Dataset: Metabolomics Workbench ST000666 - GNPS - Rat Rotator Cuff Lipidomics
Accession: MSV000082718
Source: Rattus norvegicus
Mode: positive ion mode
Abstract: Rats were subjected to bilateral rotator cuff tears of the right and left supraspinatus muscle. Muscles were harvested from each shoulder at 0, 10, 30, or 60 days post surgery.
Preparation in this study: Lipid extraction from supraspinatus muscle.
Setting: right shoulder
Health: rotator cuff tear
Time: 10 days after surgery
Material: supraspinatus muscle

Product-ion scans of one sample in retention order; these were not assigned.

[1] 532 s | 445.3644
m/z 55.0627 : 3; 59.0654 : 3; 135.1172 : 2; 137.0581 : 4; 139.0739 : 63; 149.1307 : 22; 151.0727 : 9; 161.0953 : 5; 163.1518 : 9; 165.0883 : 6; 177.0921 : 7; 193.0891 : 10; 217.1212 : 3; 289.2925 : 12; 307.2983 : 19; 359.0449 : 7; 417.3826 : 7; 427.3622 : 4; 445.3610 : 100.

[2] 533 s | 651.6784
m/z 252.2693 : 4; 264.2693 : 48; 265.2725 : 21; 282.2802 : 7; 283.2828 : 3; 603.6258 : 3; 615.6260 : 13; 632.6340 : 8; 633.6360 : 100.

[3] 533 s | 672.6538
m/z 252.2683 : 6; 253.2716 : 4; 264.2690 : 65; 265.2721 : 49; 282.2784 : 10; 283.2821 : 7; 603.6261 : 6; 615.6266 : 17; 633.6368 : 100; 651.6478 : 8; 670.5054 : 4.

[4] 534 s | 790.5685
m/z 184.0728 : 24; 599.5002 : 4; 672.6235 : 3; 749.5453 : 5; 749.6174 : 4; 786.6008 : 100; 790.5742 : 44.

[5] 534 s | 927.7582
m/z 184.0731 : 16; 599.4982 : 4; 605.5496 : 4; 672.6174 : 4; 732.5615 : 3; 749.6281 : 5; 772.5596 : 3; 786.5997 : 100; 790.5748 : 74; 889.4291 : 8; 927.7696 : 38.

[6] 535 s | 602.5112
m/z 163.1122 : 6; 165.0903 : 21; 177.0904 : 3; 191.1068 : 4; 195.0352 : 3; 201.1272 : 3; 252.2717 : 3; 401.3449 : 5; 429.3723 : 94; 602.5152 : 100.

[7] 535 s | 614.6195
m/z 217.0175 : 18; 264.2689 : 57; 275.2028 : 3; 293.2106 : 11; 371.0606 : 4; 411.0434 : 9; 429.3750 : 41; 601.5132 : 8; 602.5156 : 100; 602.6242 : 6; 605.4791 : 57; 605.5453 : 19; 605.6179 : 4; 614.6224 : 75.

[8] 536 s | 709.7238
m/z 59.0636 : 30; 263.2371 : 4; 264.2689 : 28; 282.2800 : 4; 407.3159 : 50; 408.3200 : 65; 409.3336 : 8; 410.3342 : 11; 411.3478 : 37; 412.3506 : 49; 436.3517 : 4; 576.5103 : 6; 603.5344 : 11; 604.5382 : 100; 614.6214 : 6; 616.1771 : 11; 632.6326 : 34; 633.6355 : 8; 640.6372 : 5; 650.4681 : 14; 658.6501 : 55; 676.6559 : 8.

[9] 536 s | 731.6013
m/z 184.0738 : 5; 407.3137 : 17; 408.3183 : 28; 409.3286 : 3; 410.3330 : 6; 411.3465 : 13; 412.3506 : 21; 576.5082 : 4; 603.5356 : 6; 604.5361 : 52; 632.6317 : 6; 658.6431 : 7; 709.6159 : 100; 709.6986 : 68; 731.6050 : 10.

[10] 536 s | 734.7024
m/z 184.0726 : 38; 263.2353 : 6; 407.3162 : 40; 408.3189 : 25; 409.3333 : 12; 411.3432 : 15; 412.3495 : 15; 435.3478 : 88; 437.3621 : 82; 463.3773 : 13; 573.4856 : 15; 601.5183 : 81; 603.5349 : 11; 604.5364 : 62; 629.5490 : 26; 632.6324 : 6; 658.6489 : 9; 709.6180 : 99; 709.6992 : 100; 717.5982 : 16; 731.6031 : 21; 734.7129 : 47.

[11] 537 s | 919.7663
m/z 184.0729 : 16; 601.5171 : 4; 734.6283 : 11; 843.7325 : 32; 846.6940 : 100; 919.7668 : 61.

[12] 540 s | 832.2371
m/z 221.0838 : 3; 239.0949 : 1; 281.0504 : 5; 299.0618 : 4; 341.0163 : 2; 355.0698 : 24; 359.0284 : 1; 415.0354 : 3; 429.0895 : 4; 503.1081 : 4; 577.1248 : 2; 625.5178 : 32; 815.2195 : 1; 832.2404 : 100.

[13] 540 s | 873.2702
m/z 59.0633 : 5; 184.0723 : 4; 299.0615 : 5; 355.0691 : 18; 415.0371 : 3; 429.0891 : 4; 503.1077 : 4; 625.5208 : 7; 832.2397 : 100; 873.2677 : 65.

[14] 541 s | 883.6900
m/z 197.0803 : 4; 235.0966 : 3; 237.1112 : 1; 355.0696 : 2; 729.5609 : 8; 761.5897 : 2; 793.6108 : 32; 832.2404 : 21; 851.6677 : 2; 872.7078 : 5; 873.2672 : 43; 873.7148 : 2; 883.6920 : 100.

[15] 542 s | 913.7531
m/z 293.2122 : 4; 577.5185 : 5; 603.5364 : 6; 605.4802 : 8; 615.4973 : 2; 616.4976 : 2; 629.4775 : 6; 631.4940 : 20; 633.5117 : 3; 793.6135 : 5; 846.6908 : 2; 869.7148 : 3; 883.6924 : 9; 887.7411 : 2; 896.7335 : 3; 904.4158 : 6; 904.7582 : 56; 913.7507 : 100.

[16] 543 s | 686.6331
m/z 252.2671 : 3; 264.2683 : 27; 282.2794 : 4; 628.6389 : 6; 646.6502 : 79; 686.6414 : 100.

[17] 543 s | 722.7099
m/z 59.0629 : 10; 264.2672 : 1; 397.3329 : 1; 407.3172 : 1; 409.3317 : 2; 423.3468 : 7; 425.3633 : 4; 435.3497 : 1; 449.3613 : 2; 575.5044 : 2; 577.5187 : 1; 581.5419 : 2; 589.5176 : 1; 591.5350 : 1; 603.5370 : 4; 617.5551 : 2; 646.6495 : 6; 678.6773 : 3; 686.6425 : 16; 696.6124 : 4; 696.6854 : 5; 722.7130 : 100.

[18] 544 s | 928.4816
m/z 59.0630 : 3; 597.4872 : 5; 601.5172 : 17; 613.4812 : 3; 629.4783 : 10; 631.4921 : 7; 722.7133 : 12; 853.5015 : 4; 853.7308 : 100; 893.7287 : 9; 901.4717 : 3; 911.7318 : 3; 928.4849 : 25.

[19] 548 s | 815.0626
m/z 184.0732 : 15; 427.0114 : 10; 445.0213 : 8; 489.3932 : 16; 491.4097 : 3; 599.5005 : 16; 603.0295 : 27; 621.0420 : 27; 684.6160 : 6; 769.6378 : 6; 786.4211 : 6; 786.5999 : 100; 786.6548 : 49; 797.0596 : 21; 815.0670 : 16.

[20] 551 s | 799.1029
m/z 217.0173 : 56; 411.0461 : 100; 587.0516 : 22; 605.0729 : 34; 781.0804 : 10; 799.1030 : 16.

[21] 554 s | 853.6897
m/z 59.0637 : 3; 409.3315 : 39; 411.3476 : 28; 437.3640 : 3; 577.5207 : 4; 601.5237 : 4; 605.5515 : 45; 710.6287 : 85; 795.6145 : 3; 853.6905 : 100.

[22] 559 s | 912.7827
m/z 59.0629 : 5; 197.0809 : 10; 235.0959 : 6; 237.1113 : 4; 599.5027 : 9; 601.5172 : 7; 613.4820 : 7; 615.4991 : 15; 729.5613 : 4; 730.5631 : 26; 762.5901 : 6; 767.6143 : 58; 780.6020 : 5; 793.6133 : 12; 794.6163 : 100; 822.6469 : 35; 852.6693 : 7; 877.7264 : 5; 895.7390 : 13; 909.8433 : 3.

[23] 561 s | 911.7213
m/z 355.0725 : 7; 359.0278 : 3; 429.0890 : 11; 729.5608 : 4; 793.6135 : 15; 821.6467 : 9; 829.6984 : 7; 905.7877 : 16; 906.2601 : 72; 911.7264 : 100.

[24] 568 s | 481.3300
m/z 149.1304 : 7; 161.1331 : 4; 163.1474 : 9; 175.1492 : 4; 197.0810 : 44; 203.1780 : 4; 217.1976 : 4; 231.1001 : 4; 237.1131 : 7; 271.2398 : 6; 381.2506 : 6; 399.2552 : 20; 407.2614 : 4; 421.2807 : 6; 439.2845 : 22; 439.3776 : 6; 475.9260 : 7; 477.2892 : 4; 477.3622 : 4; 477.4469 : 100; 477.4886 : 5; 481.3308 : 64.

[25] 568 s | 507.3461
m/z 145.1017 : 4; 154.0601 : 4; 173.1311 : 4; 189.1651 : 8; 197.0807 : 100; 203.1826 : 5; 215.1810 : 4; 229.1929 : 5; 237.1105 : 7; 241.1908 : 4; 255.2133 : 4; 257.2251 : 4; 381.2411 : 3; 399.2521 : 16; 439.2856 : 16; 463.3120 : 5; 477.3457 : 3; 477.3970 : 4; 477.4455 : 56; 481.2581 : 3; 481.3325 : 59; 507.3471 : 87.

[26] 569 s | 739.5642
m/z 197.0802 : 32; 438.3670 : 3; 439.3778 : 10; 440.3802 : 15; 465.3917 : 12; 466.3982 : 19; 467.4034 : 3; 468.4169 : 4; 477.4414 : 4; 507.3466 : 4; 550.4916 : 4; 577.5217 : 7; 578.5228 : 21; 579.5345 : 4; 601.5126 : 5; 657.1661 : 4; 659.5031 : 61; 699.5341 : 100; 739.5676 : 71.

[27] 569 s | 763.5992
m/z 184.0725 : 5; 197.0807 : 10; 439.3770 : 14; 440.3850 : 11; 465.3957 : 10; 466.3967 : 22; 467.4174 : 3; 493.4180 : 3; 494.4208 : 3; 550.4830 : 2; 550.5050 : 4; 577.5160 : 4; 578.5248 : 23; 579.5597 : 3; 601.5091 : 3; 606.5600 : 3; 659.5060 : 29; 699.5366 : 39; 731.5906 : 3; 739.5643 : 66; 739.6658 : 77; 763.6027 : 100.

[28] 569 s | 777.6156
m/z 184.0728 : 2; 439.3780 : 3; 440.3851 : 2; 465.3876 : 2; 466.3955 : 4; 576.5098 : 2; 578.5245 : 5; 604.5484 : 1; 659.5078 : 7; 699.5314 : 10; 731.5785 : 3; 739.5673 : 16; 739.6670 : 14; 745.5954 : 2; 763.6027 : 49; 777.6201 : 100.

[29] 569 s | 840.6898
m/z 543.4412 : 24; 545.4578 : 18; 569.4561 : 8; 571.4717 : 15; 573.4893 : 9; 595.4728 : 5; 597.4886 : 9; 599.5013 : 15; 739.5673 : 4; 763.6022 : 7; 777.6190 : 36; 782.5696 : 4; 823.6794 : 22; 833.5897 : 100.

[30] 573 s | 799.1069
m/z 217.0174 : 65; 393.0357 : 3; 411.0472 : 100; 587.0597 : 10; 605.0763 : 32; 781.0778 : 4; 799.1068 : 15.

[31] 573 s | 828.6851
m/z 211.0961 : 100; 217.0172 : 28; 411.0471 : 69; 531.4398 : 49; 533.4564 : 30; 545.4587 : 5; 557.4539 : 6; 559.4722 : 10; 571.4743 : 12; 573.4875 : 6; 587.0562 : 10; 597.4887 : 26; 599.5060 : 18; 605.0732 : 31; 613.5696 : 12; 645.4894 : 7; 743.6168 : 6; 769.4799 : 6; 798.6459 : 51; 798.7325 : 23; 799.1078 : 19; 811.6807 : 39.

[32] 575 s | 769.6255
m/z 463.3774 : 5; 465.3920 : 3; 467.4098 : 11; 491.4097 : 14; 493.4226 : 1; 549.4883 : 2; 575.5030 : 12; 577.5175 : 8; 603.5331 : 6; 628.5359 : 2; 764.6765 : 47; 769.6313 : 100.

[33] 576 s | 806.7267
m/z 59.0632 : 6; 184.0720 : 43; 622.4902 : 5; 623.4962 : 4; 628.5359 : 4; 746.4775 : 4; 764.6764 : 6; 769.5708 : 4; 769.6277 : 100.

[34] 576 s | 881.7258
m/z 59.0637 : 6; 184.0728 : 6; 769.6316 : 11; 796.6514 : 5; 805.5522 : 5; 805.7016 : 11; 806.5675 : 59; 806.7027 : 22; 881.7352 : 100.

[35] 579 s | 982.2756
m/z 221.0832 : 2; 281.0507 : 3; 299.0620 : 6; 355.0702 : 9; 359.0299 : 3; 415.0389 : 2; 429.0894 : 13; 430.0898 : 2; 431.0890 : 3; 503.1104 : 9; 504.1081 : 2; 505.1068 : 3; 916.7471 : 11; 979.8153 : 2; 980.2797 : 73; 982.2805 : 100.

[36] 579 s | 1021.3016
m/z 59.0634 : 3; 299.0616 : 3; 355.0717 : 3; 429.0920 : 4; 431.0914 : 3; 503.1109 : 4; 505.1058 : 3; 897.6980 : 3; 980.2791 : 22; 981.8234 : 12; 982.2794 : 87; 1021.3057 : 100.

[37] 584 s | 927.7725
m/z 559.4685 : 9; 605.5358 : 3; 897.6943 : 86; 904.7397 : 74; 927.7638 : 100.

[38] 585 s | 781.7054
m/z 59.0633 : 100; 123.1179 : 4; 137.1331 : 7; 149.1443 : 17; 166.0695 : 10; 177.1655 : 8; 181.0859 : 36; 184.0733 : 30; 191.1776 : 8; 221.1169 : 6; 247.2421 : 3; 289.1804 : 10; 357.2419 : 11; 425.3091 : 12; 598.4942 : 24; 722.4807 : 16; 746.6139 : 26; 763.6633 : 5; 764.6362 : 37.

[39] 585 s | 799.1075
m/z 181.0853 : 4; 217.0177 : 58; 411.0461 : 100; 587.0578 : 6; 605.0738 : 28; 722.4730 : 4; 746.6254 : 3; 781.5605 : 24; 781.6512 : 48; 781.7103 : 12; 799.1003 : 9.

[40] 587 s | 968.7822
m/z 621.4875 : 4; 623.5027 : 12; 647.5046 : 7; 649.5183 : 4; 671.5004 : 3; 942.7536 : 10; 948.7153 : 77; 951.7446 : 4; 968.7693 : 100.

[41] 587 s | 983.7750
m/z 621.4862 : 3; 623.5038 : 15; 647.5002 : 9; 649.5185 : 5; 898.7014 : 5; 901.7166 : 3; 948.7124 : 20; 951.7446 : 6; 968.7689 : 100; 983.7837 : 56.

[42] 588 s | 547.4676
m/z 165.0914 : 5; 195.0374 : 3; 289.2946 : 4; 307.2979 : 4; 417.3704 : 8; 427.3618 : 4; 429.3712 : 93; 445.2625 : 5; 445.3678 : 35; 547.4703 : 100.

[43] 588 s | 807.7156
m/z 184.0735 : 5; 263.2356 : 4; 491.4099 : 4; 493.4232 : 29; 495.4404 : 100; 519.4417 : 87; 521.4543 : 17; 547.4713 : 90; 549.4916 : 5; 575.5032 : 97; 577.5175 : 3; 603.5322 : 21; 792.7025 : 67; 807.7192 : 24.

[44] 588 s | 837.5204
m/z 184.0711 : 16; 463.4827 : 4; 491.4074 : 9; 493.4237 : 21; 495.4413 : 81; 519.4390 : 90; 521.4551 : 18; 547.4706 : 76; 575.5015 : 100; 577.5113 : 5; 578.5253 : 13; 597.4651 : 4; 603.5347 : 22; 624.5049 : 4; 652.5326 : 7; 775.6852 : 5; 792.7053 : 67; 807.5724 : 87; 807.6723 : 20; 807.7173 : 58; 819.0359 : 5; 837.5124 : 35.

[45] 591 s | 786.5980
m/z 184.0734 : 21; 264.2699 : 5; 495.4414 : 6; 599.5039 : 85; 786.6011 : 100.

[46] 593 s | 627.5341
m/z 519.4412 : 35; 575.4585 : 5; 575.4995 : 100; 627.5323 : 12.

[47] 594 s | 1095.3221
m/z 299.0608 : 6; 355.0708 : 16; 359.0268 : 4; 415.0400 : 3; 429.0894 : 8; 503.1122 : 6; 949.7246 : 58; 973.7266 : 100; 1037.2672 : 4; 1054.2977 : 100; 1095.3254 : 23.

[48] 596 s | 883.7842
m/z 197.0808 : 47; 198.0837 : 7; 237.1118 : 5; 535.4751 : 5; 561.4846 : 5; 562.4936 : 7; 573.4904 : 5; 585.4880 : 12; 586.4926 : 24; 587.5027 : 8; 588.5069 : 12; 597.4828 : 6; 598.4929 : 10; 599.5042 : 8; 600.5049 : 12; 602.5230 : 5; 623.5080 : 6; 624.5042 : 4; 845.6838 : 7; 863.6917 : 57; 866.7206 : 46; 880.7222 : 100.

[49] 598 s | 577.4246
m/z 197.0812 : 9; 467.3157 : 14; 547.4725 : 100; 577.4248 : 15.

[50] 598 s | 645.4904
m/z 175.1483 : 3; 197.0808 : 21; 237.1093 : 3; 305.1323 : 3; 467.3165 : 9; 547.4733 : 100; 577.4285 : 25; 577.5130 : 83; 645.4875 : 30.

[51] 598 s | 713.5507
m/z 197.0809 : 37; 467.3142 : 12; 547.4727 : 100; 547.5868 : 4; 577.4244 : 28; 577.4630 : 4; 577.5170 : 57; 645.4903 : 48; 645.6887 : 4; 713.5464 : 68.

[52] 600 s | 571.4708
m/z 252.2695 : 4; 264.2691 : 72; 282.2798 : 10; 518.5203 : 6; 530.5226 : 3; 530.5579 : 5; 548.4550 : 7; 548.4737 : 17; 548.5390 : 85; 569.6331 : 5; 571.4708 : 100.

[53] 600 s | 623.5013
m/z 131.0833 : 2; 252.2675 : 2; 264.2694 : 22; 282.2788 : 5; 313.2747 : 2; 337.2763 : 7; 339.2928 : 4; 367.2813 : 2; 530.5252 : 2; 548.4684 : 8; 548.4966 : 5; 548.5374 : 27; 569.6687 : 2; 571.4704 : 54; 623.5015 : 100.

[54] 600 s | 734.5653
m/z 184.0726 : 17; 264.2679 : 12; 337.2725 : 5; 548.3581 : 3; 548.4703 : 5; 548.5373 : 16; 571.4714 : 40; 623.5041 : 100; 734.5657 : 34.

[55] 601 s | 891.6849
m/z 597.4875 : 5; 599.5024 : 15; 861.7357 : 4; 879.7440 : 100; 891.6837 : 19.

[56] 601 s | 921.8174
m/z 311.2388 : 4; 337.2742 : 4; 574.4901 : 3; 575.5036 : 44; 576.5070 : 68; 599.5034 : 19; 600.5069 : 23; 601.5179 : 11; 602.5223 : 19; 621.4868 : 17; 622.4905 : 9; 623.5029 : 14; 624.5069 : 26; 647.5022 : 8; 648.5072 : 17; 650.5219 : 4; 886.7343 : 3; 901.7264 : 100; 904.7469 : 34; 918.8549 : 4.

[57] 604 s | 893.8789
m/z 263.2379 : 3; 559.4733 : 9; 561.4886 : 100; 563.5040 : 7; 573.4863 : 5; 575.5067 : 8; 585.4863 : 10; 587.5008 : 4; 599.5048 : 56; 601.5182 : 7; 841.7311 : 12; 858.7549 : 26.

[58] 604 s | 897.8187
m/z 261.2227 : 6; 263.2385 : 6; 337.2751 : 6; 338.2790 : 3; 339.2904 : 3; 575.5044 : 5; 576.5070 : 8; 597.4875 : 30; 598.4907 : 49; 599.5011 : 85; 600.5043 : 100; 601.5192 : 35; 602.5204 : 52; 604.5372 : 4; 623.5022 : 3; 624.5070 : 6; 626.5227 : 4; 862.7366 : 14; 879.7438 : 4; 880.7449 : 97; 894.9346 : 7.

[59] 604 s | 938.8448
m/z 59.0639 : 21; 902.7289 : 100; 917.7030 : 95; 935.8245 : 3.

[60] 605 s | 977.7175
m/z 339.2900 : 3; 599.5037 : 14; 601.5199 : 100; 625.5176 : 12; 647.5037 : 31; 649.5200 : 32; 929.7598 : 11; 946.7856 : 26.

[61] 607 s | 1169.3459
m/z 299.0631 : 4; 355.0707 : 14; 429.0892 : 14; 503.1118 : 3; 651.5364 : 5; 951.7393 : 68; 996.7969 : 18; 1128.3177 : 100; 1169.3395 : 8.

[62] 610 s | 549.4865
m/z 165.0899 : 10; 191.1044 : 2; 195.0373 : 2; 205.1223 : 2; 264.2677 : 6; 265.2721 : 6; 371.0545 : 2; 429.3722 : 58; 531.5344 : 2; 549.4872 : 100.

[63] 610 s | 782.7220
m/z 184.0730 : 73; 264.2669 : 5; 265.2720 : 5; 337.2711 : 4; 429.3746 : 27; 509.4567 : 12; 523.4199 : 4; 523.4691 : 9; 537.4908 : 10; 549.4850 : 91; 549.5457 : 12; 551.5061 : 3; 623.5016 : 100; 782.7196 : 24.
